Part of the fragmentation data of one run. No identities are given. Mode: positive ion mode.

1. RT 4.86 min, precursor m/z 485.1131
151.1509; 85 | 165.0082; 93 | 170.9370; 97 | 483.1613; 97 | 485.1081; 100.

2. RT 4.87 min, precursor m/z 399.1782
62.0211; 58 | 77.0040; 72 | 168.9529; 69 | 173.1559; 70 | 335.2518; 97 | 399.1756; 100.

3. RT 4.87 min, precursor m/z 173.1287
58.0660; 22 | 72.0815; 15 | 76.0764; 41 | 112.1124; 19 | 130.1229; 29 | 155.1179; 23 | 158.1522; 16 | 173.1271; 100.

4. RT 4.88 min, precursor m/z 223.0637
56.0126; 12 | 121.0472; 13 | 129.8319; 14 | 139.1220; 13 | 160.1306; 16 | 205.1335; 24 | 223.0641; 100.

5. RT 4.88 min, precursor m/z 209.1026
74.9141; 3 | 107.0499; 4 | 128.9540; 4 | 135.0806; 58 | 143.9435; 3 | 149.0233; 25 | 149.0448; 13 | 167.0554; 100 | 169.0348; 5 | 209.1010; 7.

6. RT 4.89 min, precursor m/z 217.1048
63.9356; 11 | 65.8403; 12 | 66.5133; 11 | 67.2621; 11 | 78.0568; 12 | 92.1559; 25 | 101.7603; 13 | 111.2399; 12 | 117.4079; 13 | 217.1046; 100.

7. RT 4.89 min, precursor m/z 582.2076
53.2114; 66 | 67.3715; 73 | 81.2669; 80 | 81.9131; 93 | 117.3649; 93 | 143.4564; 79 | 252.2939; 91 | 270.4301; 86 | 430.0411; 100.

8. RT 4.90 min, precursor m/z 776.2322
98.0687; 66 | 151.1232; 70 | 224.7399; 83 | 310.7655; 79 | 552.5841; 82 | 577.0062; 83 | 740.6124; 100.

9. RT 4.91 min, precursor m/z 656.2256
56.6411; 90 | 64.6892; 84 | 66.2691; 100 | 66.9422; 88 | 67.1458; 88 | 73.6603; 87 | 75.3512; 84 | 167.4697; 96 | 178.2710; 91 | 400.0256; 93.

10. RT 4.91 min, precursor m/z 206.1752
50.9931; 15 | 51.9877; 16 | 53.0535; 18 | 117.1105; 21 | 160.0313; 18 | 160.0453; 25 | 164.9203; 26 | 188.1647; 24 | 206.1759; 100.

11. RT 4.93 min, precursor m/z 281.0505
50.4801; 81 | 64.5904; 84 | 71.8262; 87 | 72.6325; 87 | 76.0665; 100 | 99.6885; 93 | 110.4756; 96 | 145.4384; 92.

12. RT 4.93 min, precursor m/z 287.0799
54.8898; 82 | 57.3083; 97 | 63.3616; 72 | 67.5974; 88 | 72.0913; 86 | 73.5576; 84 | 109.5700; 89 | 117.2322; 88 | 174.4399; 100.

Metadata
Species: Homo sapiens
Acquired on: Thermo Scientific Q Exactive Orbitrap
Treatment: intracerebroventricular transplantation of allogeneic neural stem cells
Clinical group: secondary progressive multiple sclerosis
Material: cerebrospinal fluid
Time: run-in start (before transplantation)
Method: lipidomics positive mode
Sample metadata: time group: START
Project: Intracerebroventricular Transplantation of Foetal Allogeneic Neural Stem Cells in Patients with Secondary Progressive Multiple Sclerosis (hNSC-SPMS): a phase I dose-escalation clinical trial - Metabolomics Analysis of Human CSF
